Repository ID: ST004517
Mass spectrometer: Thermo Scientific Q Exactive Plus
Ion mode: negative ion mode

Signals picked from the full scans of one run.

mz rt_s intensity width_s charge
341.2445 796 1.6e5 3 -
314.2338 796 4.9e5 3 1
550.1106 796 1.7e5 5 1
745.1801 797 4.4e5 6 1
465.3220 797 3.4e5 3 1
784.2136 797 2.4e5 5 1
762.1923 797 1.5e5 5 1
637.3953 797 1.4e5 3 1
759.5330 797 1.1e5 7 1
520.2656 798 3.4e5 3 1
559.2762 798 1.3e5 3 -
561.3276 798 4.2e5 3 1
385.2707 798 2.9e5 3 1
510.2893 798 1.8e5 4 1
600.3390 798 9.9e4 2 1
462.3225 798 9.8e4 2 -
725.1574 799 1.1e6 3 1
764.1905 799 4.9e5 3 1
742.1477 799 2.5e5 3 -
490.3173 799 2.2e5 3 1
339.2152 799 7.2e5 2 1
572.1311 799 2.4e5 5 1
407.2027 799 1.5e5 2 -
371.1526 799 1.3e5 2 -
269.2124 799 1.0e5 6 -
317.2332 799 9.1e4 2 -
449.3271 800 6.2e5 3 1
614.1226 800 5.3e5 5 1
446.2911 800 5.2e5 2 1
579.3415 800 1.6e5 3 1
848.2527 800 1.4e5 5 1
587.1038 800 1.2e5 5 -
599.1387 800 1.0e5 5 -
465.3221 801 7.4e5 3 1
637.1467 801 2.3e5 5 1
608.3183 801 1.5e5 3 1
806.1833 801 1.3e5 2 -
504.3330 801 1.2e5 3 1
391.2254 801 1.0e5 35 -
358.2599 801 1.0e5 2 -
665.1197 801 8.6e4 4 -
789.1927 801 5.0e5 2 1
845.2424 801 2.9e5 3 1
828.2050 801 2.6e5 2 1
363.2154 801 2.3e5 2 1
267.1967 801 1.9e5 3 -
496.2681 802 6.1e5 3 1
809.2160 802 2.7e5 6 1
313.2385 802 2.1e5 3 -
873.2557 802 1.7e5 5 1
636.1433 803 9.6e5 5 -
598.1360 803 7.8e5 5 -
471.3245 803 1.8e5 3 1
549.3411 803 1.5e5 3 1
498.3430 803 9.3e4 3 -
84.0078 803 2.8e5 11 -
571.1391 803 1.4e5 1 -
173.9262 803 1.3e5 42 -
588.1294 803 8.7e4 2 -
678.1350 804 6.5e5 5 1
581.0134 804 1.9e5 2 -
853.2315 804 1.6e5 2 1
651.1162 804 1.2e5 4 1
583.0106 804 1.1e5 2 -
411.3591 804 2.4e5 2 1
529.3016 804 2.1e5 3 1
583.3275 804 2.0e5 2 1
637.3952 804 9.1e4 5 -
365.9140 804 8.5e4 43 -
497.2846 805 2.7e5 3 1
221.1547 805 2.6e5 3 1
536.2952 805 1.4e5 3 1
729.1321 805 9.8e4 5 -
285.2072 805 9.8e4 4 -
725.3960 806 1.3e5 3 1
370.2962 806 9.7e4 2 -
399.2864 806 8.7e4 3 -
742.1475 806 4.4e5 5 1
652.1421 806 1.5e5 2 -
326.9032 806 1.2e5 43 -
345.2434 806 1.0e5 6 1
635.1516 807 5.8e5 3 -
674.1626 807 2.7e5 2 1
478.2938 807 1.8e5 4 1
373.0451 807 1.1e5 2 -
621.1245 807 6.5e5 3 1
191.0075 807 5.9e5 31 1
1197.2751 807 3.8e5 3 1
485.1155 807 1.9e5 4 1
389.1970 807 1.6e5 3 -
80.0118 807 1.5e5 5 -
259.1915 807 1.4e5 3 -
645.0260 807 1.1e5 3 -
394.8904 807 1.1e5 12 -
617.3693 807 8.8e4 3 -
726.1607 808 4.4e5 5 1
793.1678 808 1.1e5 4 1
715.1287 808 1.0e5 4 -
784.2135 808 9.1e4 4 1
343.2851 808 9.5e4 3 -
699.1640 809 7.1e5 3 -
247.1703 809 6.2e5 3 1
243.1965 809 5.5e5 3 1
738.1749 809 4.0e5 3 1
303.2176 809 3.9e5 3 -
716.1549 809 2.0e5 2 -
789.1925 810 1.1e6 4 1
481.3170 810 6.8e5 3 1
828.2047 810 5.6e5 5 1
806.1833 810 3.0e5 4 1
809.2160 810 1.3e5 7 -
347.2438 810 5.3e5 3 -
541.3202 810 3.9e5 6 1
479.3220 810 1.9e5 3 -
436.2833 810 1.9e5 3 -
462.1804 810 1.0e5 4 1
523.3484 810 1.0e5 3 -
779.1634 810 9.3e4 4 -
763.1987 811 4.3e5 2 -
391.2701 811 4.2e5 3 1
802.2106 811 3.5e5 2 1
435.2963 811 2.9e5 3 1
639.3958 811 2.1e5 3 1
780.1903 811 1.8e5 2 -
566.3461 811 1.4e5 4 1
529.3012 811 1.2e5 3 -
328.2493 812 7.8e5 3 1
853.2316 812 7.0e5 4 1
892.2449 812 3.1e5 4 1
870.2229 812 2.2e5 4 1
597.1327 813 4.8e5 4 1
576.3388 813 3.4e5 4 1
508.3559 813 1.1e5 37 1
636.1432 813 1.1e5 4 1
524.3357 813 1.1e5 4 -
605.3155 813 8.9e4 3 -
373.0452 814 4.6e5 3 1
307.1223 814 2.9e5 3 1
827.2133 814 2.9e5 4 -
866.2502 814 2.7e5 2 1
956.2431 814 2.1e5 3 1
934.2392 814 1.5e5 3 1
844.2289 814 1.4e5 2 1
399.2863 814 1.2e5 4 -
917.2481 814 4.4e5 3 1
625.3438 814 3.1e5 3 1
460.3069 814 2.4e5 2 1
276.1969 814 1.9e5 2 -
526.3516 814 1.6e5 3 1
419.0508 815 9.6e4 3 -
700.1557 815 4.3e5 3 1
981.2453 815 2.9e5 3 1
433.2182 815 2.9e5 3 1
678.1351 815 2.4e5 3 -
891.2531 815 2.3e5 3 -
930.2664 815 2.2e5 3 -
343.2489 815 1.5e5 2 -
397.1681 815 1.4e5 2 -
404.2417 815 1.4e5 3 1
472.2291 815 1.3e5 3 -
908.2446 815 1.3e5 3 -
496.3105 815 1.3e5 5 1
333.2200 815 1.2e5 2 -
382.2597 815 1.1e5 3 -
1020.2579 815 1.1e5 3 1
998.2361 815 9.3e4 4 1
413.2655 816 4.6e5 3 1
396.2365 816 3.4e5 3 1
481.2993 816 2.3e5 6 1
645.0259 816 2.1e5 3 1
435.2473 816 2.0e5 3 1
673.0613 816 9.3e4 2 -
293.2123 816 2.7e5 6 1
817.5764 816 1.0e5 7 1
764.1906 817 5.3e5 4 1
538.1785 817 4.6e5 3 1
284.2233 817 4.4e5 3 1
405.2759 817 3.7e5 3 1
742.1477 817 2.5e5 4 1
435.1513 817 1.6e5 3 1
356.2363 817 1.3e5 3 -
1045.2603 817 1.1e5 3 1
955.2520 817 1.1e5 3 -
994.2639 817 1.0e5 2 -
383.2549 817 8.6e4 2 -
715.1287 817 8.6e4 3 -
353.2310 817 3.8e5 3 1
298.2025 817 2.3e5 3 1
523.3640 817 1.9e5 5 1
421.2186 817 8.5e4 2 -
789.1929 818 7.8e5 4 1
828.2050 818 4.2e5 4 1
466.2936 818 3.0e5 3 1
234.1500 818 2.4e5 3 -
479.3377 818 2.3e5 4 1
351.2541 818 1.5e5 3 -
709.0386 818 1.3e5 4 1
505.3019 819 4.8e5 3 1
806.1836 819 2.2e5 4 -
853.2321 820 5.1e5 4 1
892.2454 820 2.7e5 4 1
571.2889 820 2.0e5 6 1
870.2234 820 1.8e5 3 1
537.3282 821 5.0e5 3 1
271.2280 821 1.4e5 3 1
355.9585 821 1.2e5 20 1
269.2124 821 1.0e5 7 1
84.0090 821 3.8e5 3 -
917.2484 821 3.3e5 4 1
347.2593 821 2.4e5 5 1
956.2433 821 1.9e5 4 1
637.3957 821 1.3e5 2 1
934.2396 821 1.3e5 4 1
499.2713 822 1.1e5 3 1
981.2457 823 2.2e5 5 1
553.3173 823 1.5e5 3 1
1020.2583 823 1.3e5 4 1
475.3428 823 1.3e5 3 1
998.2369 823 1.2e5 3 1
298.2025 823 1.1e5 2 -
243.1966 823 9.7e4 3 -
257.2124 824 1.9e5 4 1
645.3256 824 1.9e5 6 1
305.1759 825 4.2e5 2 1
165.0408 825 2.2e5 2 -
398.3274 825 9.3e4 2 -
1045.2606 826 1.9e5 4 1
212.9372 826 1.8e5 12 -
1109.2544 826 1.3e5 4 1
129.9757 826 1.3e5 96 -
469.2589 826 1.1e5 3 1
891.2531 826 1.0e5 2 -
151.9965 826 2.9e5 41 -
248.9606 826 2.4e5 36 -
152.9781 826 2.4e5 36 -
180.9733 826 2.3e5 41 -
287.9714 826 2.2e5 35 1
219.9840 826 1.8e5 35 -
326.9823 826 1.5e5 35 -
316.9476 826 1.2e5 36 -
251.9481 826 1.1e5 27 -
84.0090 827 6.3e5 4 -
324.2180 827 1.3e5 5 1
955.2515 827 1.0e5 2 -
481.3535 827 2.0e5 3 1
432.2788 828 4.9e5 2 1
479.3013 828 1.2e5 3 1
510.2835 828 1.1e5 5 1
505.3021 828 9.4e4 3 -
295.2279 829 2.7e5 5 1
311.2017 830 9.9e5 3 1
257.2124 830 9.2e5 3 1
474.3224 830 2.1e5 3 1
317.2333 830 2.0e5 3 1
524.3051 830 1.9e5 6 1
325.1996 830 8.7e4 3 -
361.2596 831 5.0e5 3 1
635.3798 831 4.5e5 2 1
537.3635 831 1.2e5 2 1
301.1659 831 7.3e5 3 1
656.2504 831 5.3e5 3 1
337.1428 831 4.0e5 3 1
449.3118 831 3.9e5 2 1
493.3375 831 2.6e5 3 1
427.2812 831 2.2e5 4 1
537.3280 831 2.0e5 5 1
405.2856 832 4.4e5 3 1
410.2523 832 1.8e5 4 1
249.1496 832 1.3e5 3 -
80.0118 832 1.3e5 7 -
449.2632 832 1.1e5 4 1
401.0908 832 1.1e5 3 -
853.2316 832 1.0e5 4 1
789.1928 832 9.8e4 4 1
917.2478 833 1.1e5 4 1
981.2451 833 1.1e5 6 1
560.3589 833 1.6e5 2 -
543.3303 833 1.4e5 2 -
582.3408 833 8.9e4 2 -
84.9907 834 7.7e5 41 -
462.1804 834 2.2e5 4 1
173.9784 834 1.8e5 29 -
446.3274 834 1.5e5 2 1
507.2727 834 1.3e5 6 1
613.3587 834 9.3e4 3 -
377.1638 834 8.7e4 4 1
356.1865 835 1.6e5 3 -
569.3326 836 1.4e5 3 1
399.1840 836 6.2e5 3 1
384.2754 836 6.2e5 3 1
406.2573 836 5.1e5 4 1
412.3432 836 3.9e5 3 1
474.2447 836 2.6e5 5 1
525.3067 836 2.6e5 3 1
413.0941 836 2.5e5 3 1
384.2363 836 1.9e5 3 -
427.2813 836 1.3e5 3 -
382.1812 836 1.1e5 3 -
410.2523 836 9.8e4 3 -
442.2960 836 9.8e4 3 -
728.5055 836 8.7e4 3 -
653.4433 836 8.5e4 3 -
478.2937 837 5.7e5 4 1
386.2912 837 5.2e5 3 1
689.4944 837 2.5e5 3 1
362.2550 837 2.2e5 3 -
357.2179 837 2.2e5 3 1
403.2814 837 2.0e5 3 -
640.5516 837 1.8e5 3 -
376.2618 837 1.6e5 3 -
943.7909 837 1.5e5 3 -
298.7084 837 1.5e5 3 -
440.1870 837 9.3e4 3 -
97.4390 837 9.0e4 3 -
435.2337 838 3.8e5 6 1
425.3023 838 2.2e5 3 1
727.4113 838 9.9e4 4 -
431.3160 838 9.3e4 2 -
481.2805 838 3.3e5 2 1
433.2956 838 2.2e5 4 -
483.2420 838 1.7e5 6 1
472.3427 838 1.3e5 3 -
336.2544 838 1.2e5 3 -
389.2697 839 1.8e5 3 -
269.2122 839 1.3e5 3 1
324.2178 840 5.3e5 3 1
437.2542 841 3.7e5 3 1
385.2705 842 7.2e5 3 1
322.2750 842 2.7e5 3 1
84.0076 842 2.3e5 3 -
480.3095 842 1.9e5 4 1
190.9285 842 3.1e5 24 -
146.9386 842 1.5e5 25 -
537.3222 842 1.2e5 3 1
220.9655 842 9.2e4 29 -
309.1741 843 9.5e5 5 1
151.9964 843 3.3e5 44 -
248.9605 843 2.3e5 23 -
287.9713 843 2.2e5 23 1
326.9822 843 1.5e5 31 -
316.9474 843 1.2e5 13 -
355.9584 843 1.1e5 14 -
479.3375 843 3.6e5 3 1
433.3319 843 1.3e5 3 1
324.2181 844 6.6e5 3 1
451.3277 844 1.5e5 3 1
394.2208 844 1.0e5 3 1
297.2435 845 6.6e5 2 1
393.2283 845 4.2e5 2 1
607.3855 845 1.2e5 3 1
84.0090 845 8.2e5 4 -
271.2279 846 3.7e5 2 1
212.9372 846 1.1e5 19 -
173.9261 846 8.6e4 23 -
568.3615 848 2.5e5 5 1
180.9732 848 2.1e5 31 1
185.9495 848 1.1e5 32 -
394.2207 848 9.7e4 2 -
579.3901 848 8.9e4 3 1
144.9234 849 6.3e5 36 1
152.9781 849 2.2e5 40 -
219.9839 849 1.8e5 41 -
349.2018 850 5.9e5 3 1
220.1468 850 5.5e5 4 1
418.2962 850 9.0e4 3 -
567.3324 850 1.3e5 4 1
375.2750 850 1.2e5 4 1
386.2368 850 1.0e5 7 1
339.2150 851 4.7e5 3 1
378.2259 851 2.1e5 3 1
419.3010 851 1.5e5 3 1
356.2441 851 1.2e5 3 1
479.3373 851 1.1e5 3 1
463.3274 851 1.0e5 3 1
507.3689 852 2.8e5 4 1
461.3632 852 1.5e5 6 1
373.1629 853 8.5e5 3 1
412.1739 853 3.2e5 3 1
351.1811 853 1.4e5 2 1
441.1503 853 1.3e5 2 1
477.3430 854 1.1e5 3 1
961.6476 855 1.3e5 15 1
583.3490 855 9.2e4 3 1
621.4004 856 6.9e5 7 1
523.3640 856 1.4e5 4 1
144.9234 856 7.1e5 7 -
313.2749 857 2.4e5 3 1
258.9948 857 1.4e5 49 1
521.3331 857 1.2e5 3 1
191.0074 857 4.7e5 49 -
483.2727 857 2.0e5 18 1
356.1868 857 1.7e5 3 1
464.3144 857 1.2e5 5 -
539.3226 857 8.7e4 3 1
84.9907 858 8.6e5 20 1
144.9234 858 7.7e5 2 -
298.0057 858 2.0e5 32 -
173.9784 858 1.9e5 49 -
251.9480 858 1.5e5 20 -
365.9930 858 9.8e4 32 -
